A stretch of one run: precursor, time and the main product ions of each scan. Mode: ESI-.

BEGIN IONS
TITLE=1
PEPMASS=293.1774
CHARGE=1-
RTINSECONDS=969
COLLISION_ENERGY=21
112.9825 6
115.9729 8
116.9681 5
116.9982 6
130.9813 5
140.9895 7
164.9949 6
166.9887 7
183.0069 16
193.1567 10
194.1432 7
194.9882 5
204.9878 6
205.0030 6
216.9833 9
220.9870 5
224.0020 5
226.9909 8
228.9887 15
230.9871 7
232.9828 13
234.9840 13
242.9848 10
244.9863 8
247.9992 5
248.9899 7
252.9882 13
254.9836 21
255.0075 8
256.9805 9
266.9829 11
272.9918 8
274.0201 5
275.0064 5
276.9868 7
293.1785 100
END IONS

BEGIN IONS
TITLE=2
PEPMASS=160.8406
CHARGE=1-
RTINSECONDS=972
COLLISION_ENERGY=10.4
102.9997 19
114.9956 7
118.0437 14
142.9848 19
143.0181 4
160.8396 100
END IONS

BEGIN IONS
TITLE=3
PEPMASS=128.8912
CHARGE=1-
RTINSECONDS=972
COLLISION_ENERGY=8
100.9256 12
113.0029 15
128.8911 100
END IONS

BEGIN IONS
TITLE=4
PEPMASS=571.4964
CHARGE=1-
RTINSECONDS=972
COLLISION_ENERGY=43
113.0214 53
118.9920 48
125.0960 35
130.8705 37
144.8571 33
148.8615 100
150.8833 49
244.9657 34
258.7627 41
266.9816 44
270.9806 29
276.9958 33
290.9756 29
290.9945 54
305.0005 34
306.0901 29
314.9872 29
324.9901 28
326.9839 38
329.2354 38
334.9987 33
337.9818 35
340.9867 34
346.9912 30
354.9660 33
358.9884 51
376.9727 30
380.9601 36
413.0316 44
426.9658 36
464.9983 29
466.9935 43
485.9731 29
491.9746 32
504.9955 42
534.9850 61
END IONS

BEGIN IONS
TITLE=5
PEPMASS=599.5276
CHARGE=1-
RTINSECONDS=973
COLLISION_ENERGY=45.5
112.9847 30
124.9834 50
144.8698 35
146.8651 77
167.0835 36
173.0771 61
187.0996 35
195.9956 31
197.0061 60
217.9900 30
221.1163 39
243.0001 33
254.7719 37
278.9824 35
282.9655 60
314.9747 30
315.0054 42
316.9749 32
326.9391 33
328.9828 50
340.9950 30
350.9922 45
360.9866 48
366.9748 37
376.9839 79
380.9820 36
391.9832 100
392.9915 42
395.0316 45
398.9770 31
416.9822 39
430.9643 37
447.9774 37
481.9701 33
493.0162 41
496.9763 50
END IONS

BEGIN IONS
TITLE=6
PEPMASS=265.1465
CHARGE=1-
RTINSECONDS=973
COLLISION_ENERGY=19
104.9864 5
108.9897 4
118.9914 4
120.0460 4
121.0010 4
128.9901 6
130.9896 5
139.0160 6
140.9932 12
147.0059 17
148.8620 20
148.9796 5
150.8590 5
151.9866 5
154.9894 5
179.0036 11
179.0335 7
185.8734 4
187.8624 6
190.9916 11
194.0842 5
198.9899 6
206.9848 8
214.9903 6
216.9863 22
220.9848 6
222.0080 5
222.0470 5
222.9952 7
225.9965 12
226.9895 7
228.9778 14
228.9891 14
244.9854 8
246.9872 18
265.1470 100
END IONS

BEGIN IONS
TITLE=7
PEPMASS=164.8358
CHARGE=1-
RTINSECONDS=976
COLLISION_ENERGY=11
104.9957 4
114.0305 3
114.9994 16
115.9947 14
116.9944 16
121.0238 33
124.0140 21
164.8341 100
END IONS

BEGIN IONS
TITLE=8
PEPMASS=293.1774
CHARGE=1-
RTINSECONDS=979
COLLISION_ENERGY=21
116.9907 10
131.9959 7
144.8656 10
154.0022 7
158.9854 9
169.0082 9
178.9786 7
183.0066 15
189.0058 8
189.0880 12
192.1147 11
193.1587 10
213.9508 9
216.9866 8
217.9921 11
221.1535 7
228.9875 13
230.9858 8
232.9838 14
234.9932 14
236.9870 8
237.1096 8
244.9827 8
251.9757 8
253.9848 10
254.9857 26
255.0010 13
257.0240 8
264.8016 10
266.9808 15
272.9951 18
274.8739 7
274.9902 12
276.0003 7
276.9879 17
293.1777 100
END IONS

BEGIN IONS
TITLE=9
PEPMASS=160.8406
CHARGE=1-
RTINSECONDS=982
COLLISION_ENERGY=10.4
118.9914 19
142.9891 35
160.8399 100
END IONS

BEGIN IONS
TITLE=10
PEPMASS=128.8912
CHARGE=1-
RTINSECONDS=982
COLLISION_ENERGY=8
116.7685 2
128.8912 100
END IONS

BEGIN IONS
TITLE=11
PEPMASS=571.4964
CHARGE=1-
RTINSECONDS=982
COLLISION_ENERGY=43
108.9901 50
130.8821 36
131.9959 51
144.8641 83
145.0525 37
146.8651 84
148.8618 69
159.0045 41
167.8872 43
182.9847 79
210.8405 100
210.9821 36
216.9892 62
233.0093 44
256.7634 45
256.9847 45
263.9779 36
271.0196 44
300.0046 39
302.9800 46
304.9831 48
305.0066 39
334.9968 56
336.9821 42
338.9211 47
350.9841 37
358.9927 38
366.9781 39
376.9820 81
382.9931 36
415.3228 44
422.0605 37
426.9811 69
432.9369 45
433.8811 42
464.9690 47
END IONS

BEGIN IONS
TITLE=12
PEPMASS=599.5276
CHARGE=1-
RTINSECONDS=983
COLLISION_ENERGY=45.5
104.9457 34
109.0610 58
144.8707 100
146.8660 44
170.9845 48
204.9674 49
216.9869 46
228.9882 40
254.7674 42
254.9845 48
256.7580 63
261.0085 48
270.9673 35
290.9810 51
308.0365 45
308.9924 50
314.0051 53
325.0027 34
326.9750 65
346.9942 35
364.9610 61
364.9865 42
376.9860 94
378.9562 54
378.9789 66
388.9857 42
396.9954 38
404.9894 49
410.9859 38
424.9727 41
426.9800 39
427.0037 50
434.9779 48
440.9843 54
502.9015 37
533.9518 38
END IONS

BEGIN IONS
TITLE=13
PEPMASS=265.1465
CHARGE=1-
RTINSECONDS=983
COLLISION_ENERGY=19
101.0383 4
112.0048 5
115.0007 7
116.9944 5
119.0084 10
121.0210 8
128.9960 4
142.9951 5
146.8664 11
147.0029 16
148.8354 8
148.8578 6
151.0382 4
156.9904 13
175.0003 5
178.9912 11
179.0364 4
182.9839 5
189.0096 5
190.9920 5
196.9808 10
197.0093 5
197.9597 5
197.9729 5
198.9948 5
206.9866 5
207.0277 6
216.9891 33
224.9968 6
226.9946 7
229.9694 5
244.9395 5
244.9838 11
246.9937 15
248.9951 4
265.1479 100
END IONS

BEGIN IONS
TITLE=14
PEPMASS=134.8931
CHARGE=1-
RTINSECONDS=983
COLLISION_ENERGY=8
102.5834 8
134.8932 100
END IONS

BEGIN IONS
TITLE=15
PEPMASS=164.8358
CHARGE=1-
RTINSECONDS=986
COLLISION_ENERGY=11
114.9927 59
116.9942 70
121.8726 29
125.9692 23
146.9805 23
164.8339 100
END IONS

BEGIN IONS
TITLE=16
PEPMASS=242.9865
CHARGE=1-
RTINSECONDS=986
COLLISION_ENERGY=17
108.0118 12
111.0047 24
116.9944 22
128.9943 19
129.8885 32
129.9953 17
130.9997 19
131.8877 16
132.8838 18
132.9881 15
133.0261 14
139.0032 16
139.0197 12
148.8606 14
151.9866 21
152.9541 12
156.9813 13
157.9948 17
166.9908 22
174.9994 18
176.9762 17
178.9900 61
179.9951 12
180.9878 56
182.9130 13
194.9719 15
197.0007 22
199.0065 20
201.9830 33
204.9913 86
214.9897 12
216.9886 100
222.9920 40
223.9741 16
224.9955 32
242.9859 96
END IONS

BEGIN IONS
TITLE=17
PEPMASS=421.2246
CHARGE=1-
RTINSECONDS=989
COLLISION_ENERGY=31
116.9945 34
120.9897 30
128.9963 45
132.8855 35
188.9928 29
195.0042 27
205.1568 27
244.0106 32
244.9830 36
245.0006 31
248.9854 27
253.9911 27
254.9849 44
257.0006 33
260.9897 39
266.9826 66
268.9812 30
276.9884 28
278.9839 100
285.9844 29
291.0030 30
292.9852 28
296.9900 36
298.9916 50
304.9756 33
325.1797 30
334.9737 28
340.9863 32
342.9847 61
344.9980 51
362.9858 35
364.9851 68
384.9831 52
400.9821 29
402.9761 66
404.9772 41
END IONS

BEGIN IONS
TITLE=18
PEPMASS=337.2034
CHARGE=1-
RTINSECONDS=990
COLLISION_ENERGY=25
104.9956 7
116.9947 14
142.9906 4
154.9943 3
183.0111 100
184.0173 16
184.9841 5
190.9922 3
197.0285 4
198.0323 3
202.9933 3
204.9880 5
205.0078 3
213.0129 3
215.0144 3
216.9891 11
228.9883 3
230.9945 3
232.9811 4
236.9952 6
239.0746 3
242.9852 4
248.9937 5
252.9859 4
254.9846 11
256.9840 4
266.9820 8
268.9817 4
278.9880 18
280.9845 5
290.9862 8
296.9678 3
298.9951 6
316.9803 8
318.9794 8
337.2015 20
END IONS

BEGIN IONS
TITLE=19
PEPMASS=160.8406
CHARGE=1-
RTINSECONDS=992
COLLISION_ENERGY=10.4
102.9965 3
119.0142 1
129.8646 6
160.8384 100
END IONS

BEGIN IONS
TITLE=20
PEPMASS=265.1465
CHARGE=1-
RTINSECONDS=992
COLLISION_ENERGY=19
110.9726 4
112.9832 4
116.9966 5
121.0054 3
124.8971 3
147.0077 2
148.8640 8
150.8882 6
153.0531 3
154.9930 5
170.9843 4
178.9923 8
182.9843 3
198.9990 2
203.1075 3
206.9669 5
207.0997 2
207.1395 7
207.9847 4
209.8777 2
216.9884 14
217.9964 3
223.0936 3
224.9968 3
226.9834 5
228.9448 2
228.9877 5
236.9761 2
240.9863 2
244.9597 13
244.9801 6
245.9720 3
246.9963 7
248.9440 5
248.9925 6
265.1454 100
END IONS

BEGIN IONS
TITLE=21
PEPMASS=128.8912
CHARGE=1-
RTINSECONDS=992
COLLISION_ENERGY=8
110.9875 46
128.8907 100
END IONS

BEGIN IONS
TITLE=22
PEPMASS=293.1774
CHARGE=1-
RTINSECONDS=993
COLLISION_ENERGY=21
124.1123 5
128.8927 5
132.1293 5
132.9858 5
139.9827 6
140.9958 11
144.9872 6
158.9853 14
164.9992 7
171.0103 5
183.0114 7
185.0193 5
190.9941 12
191.0113 9
192.1145 5
193.1541 11
200.9910 7
204.9798 5
210.9983 6
211.9763 6
226.8230 6
226.9942 8
228.9872 16
230.9923 10
244.9765 8
245.9882 8
246.9833 6
247.0015 8
248.9822 8
252.9861 5
253.0144 6
254.9849 10
256.9780 7
266.9846 9
274.9896 17
293.1774 100
END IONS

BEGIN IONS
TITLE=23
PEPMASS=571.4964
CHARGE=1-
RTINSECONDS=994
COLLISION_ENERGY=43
118.9918 37
123.9694 33
131.8880 41
144.8727 47
145.0042 36
146.8643 63
160.8384 43
164.8361 46
168.9639 33
212.8361 66
220.9824 31
241.2180 31
244.9706 33
260.7599 44
288.9765 38
290.9849 100
296.9917 59
297.0102 58
306.9684 51
315.0076 43
320.9810 64
322.9784 55
328.9821 33
330.9935 31
334.9904 31
342.9787 40
350.9843 56
352.9757 34
359.9826 34
376.9825 69
378.9785 49
388.9578 38
388.9996 35
402.9807 37
426.9761 63
514.9885 32
END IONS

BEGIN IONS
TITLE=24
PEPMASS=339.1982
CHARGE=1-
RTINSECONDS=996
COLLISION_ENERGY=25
102.9933 4
108.9877 4
112.9030 4
116.9959 5
119.0513 4
132.8823 4
138.0033 4
142.9928 7
163.0013 4
170.0040 4
174.9951 5
183.0094 50
184.0162 12
192.9845 4
197.8078 7
216.9881 9
229.9840 6
231.0036 4
232.9826 4
235.0011 4
236.9929 6
240.9905 3
241.9894 3
252.9861 5
253.0980 4
254.7711 4
254.9843 10
255.0076 4
263.0016 4
275.2312 4
278.9845 10
280.9739 4
290.9872 5
298.9980 4
300.0133 5
339.1985 100
END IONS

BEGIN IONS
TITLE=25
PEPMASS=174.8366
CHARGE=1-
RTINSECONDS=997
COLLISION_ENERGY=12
103.0004 8
108.9891 16
111.0055 6
116.9271 50
126.9918 12
133.0260 12
138.9745 8
139.8708 18
140.9188 10
141.8693 36
142.8734 12
143.8620 10
154.9896 8
156.9894 4
174.8384 100
END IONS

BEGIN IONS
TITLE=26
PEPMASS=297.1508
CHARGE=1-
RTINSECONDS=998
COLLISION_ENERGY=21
116.9947 24
128.8884 24
130.8895 34
132.9894 12
138.9211 15
138.9992 11
142.9934 23
146.8664 16
147.0036 16
158.0056 13
180.9873 11
183.0108 92
184.0165 15
190.9862 15
194.9881 25
195.0063 11
196.9998 12
197.0287 13
202.9943 16
204.9872 21
207.9546 12
221.9924 13
222.9886 16
223.0986 20
227.1005 12
230.9799 14
232.9624 11
234.9961 12
238.9751 17
248.9876 11
252.9855 14
253.0693 11
258.9994 15
260.9916 20
278.9848 82
297.1505 100
END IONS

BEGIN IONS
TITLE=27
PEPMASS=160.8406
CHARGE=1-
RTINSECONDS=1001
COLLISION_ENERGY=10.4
160.8037 5
160.8419 100
160.8876 2
END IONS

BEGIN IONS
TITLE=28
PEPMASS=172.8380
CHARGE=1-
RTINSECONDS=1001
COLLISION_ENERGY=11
106.9852 19
125.0340 23
126.9995 15
127.8721 11
128.8748 32
139.8674 39
140.8692 3
147.0058 36
153.0057 6
172.8357 100
END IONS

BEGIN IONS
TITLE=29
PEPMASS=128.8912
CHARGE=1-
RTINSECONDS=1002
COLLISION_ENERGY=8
128.8663 16
128.8900 100
END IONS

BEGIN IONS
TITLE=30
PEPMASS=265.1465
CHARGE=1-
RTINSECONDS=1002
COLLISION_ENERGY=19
101.9905 7
104.9886 5
110.9761 5
112.9140 6
116.9944 4
117.0142 8
119.0113 7
132.9938 9
141.8672 4
146.8378 9
146.8665 19
148.8625 17
152.9973 8
156.9882 12
170.8650 8
177.9926 8
178.9908 14
179.0303 7
184.8724 4
185.8768 9
187.8722 9
192.9930 7
199.0194 5
204.9925 7
209.0117 5
211.8679 7
216.9904 16
220.9800 7
226.9945 10
229.8842 19
237.0466 5
240.9917 5
244.9872 10
245.0029 8
247.0015 6
265.1470 100
END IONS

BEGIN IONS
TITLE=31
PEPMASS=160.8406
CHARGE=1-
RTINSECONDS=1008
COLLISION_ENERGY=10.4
118.0296 15
118.8965 13
123.0077 12
129.0877 6
134.0238 12
142.9931 6
160.8393 100
END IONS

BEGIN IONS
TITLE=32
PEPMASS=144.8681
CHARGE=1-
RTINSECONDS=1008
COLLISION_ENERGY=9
144.8690 100
END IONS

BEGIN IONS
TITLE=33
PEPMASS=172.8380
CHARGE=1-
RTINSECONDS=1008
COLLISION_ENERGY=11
104.9849 7
125.0100 5
127.0006 18
130.8781 4
130.9697 17
137.8643 3
138.9168 7
139.8544 10
141.8587 4
145.0029 10
172.8372 100
END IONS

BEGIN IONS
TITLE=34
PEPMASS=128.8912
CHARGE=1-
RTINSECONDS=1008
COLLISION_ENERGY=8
100.9361 5
127.1408 16
128.8900 100
END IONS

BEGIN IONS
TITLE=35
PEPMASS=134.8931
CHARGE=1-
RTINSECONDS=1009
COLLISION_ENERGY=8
100.0704 2
100.9248 38
102.9223 7
114.9994 17
116.9944 7
134.8921 100
END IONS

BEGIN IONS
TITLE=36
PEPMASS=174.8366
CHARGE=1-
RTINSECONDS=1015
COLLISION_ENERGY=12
104.9956 24
124.9827 29
128.9934 100
134.9827 38
139.8467 43
141.8670 59
END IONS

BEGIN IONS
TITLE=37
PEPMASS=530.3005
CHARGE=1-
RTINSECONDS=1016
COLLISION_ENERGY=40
146.8658 3
152.9908 4
168.0402 2
224.0650 13
242.0796 4
255.2322 100
256.2355 24
257.2331 3
264.0088 2
305.2477 3
346.9875 2
END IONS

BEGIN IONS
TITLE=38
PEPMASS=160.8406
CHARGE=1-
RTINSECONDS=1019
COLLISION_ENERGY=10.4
118.0221 15
160.8393 100
END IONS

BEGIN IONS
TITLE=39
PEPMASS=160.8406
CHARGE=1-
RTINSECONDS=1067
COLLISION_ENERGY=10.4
116.9240 7
127.8652 9
160.8412 100
END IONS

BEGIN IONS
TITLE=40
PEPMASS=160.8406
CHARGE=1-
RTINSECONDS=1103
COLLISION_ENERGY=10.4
114.9732 13
118.9233 6
160.8394 100
END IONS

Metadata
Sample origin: Homo sapiens
Acquired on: Agilent 6550 QTOF
Study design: Case-control metabolomics of follicular fluid from women undergoing IVF, comparing women with unexplained infertility to controls whose male partners had abnormal semen parameters. Samples were analysed by HILIC and reversed-phase LC-MS/MS in positive and negative modes.
Method: RPLC negative mode
Material: follicular fluid
Sample: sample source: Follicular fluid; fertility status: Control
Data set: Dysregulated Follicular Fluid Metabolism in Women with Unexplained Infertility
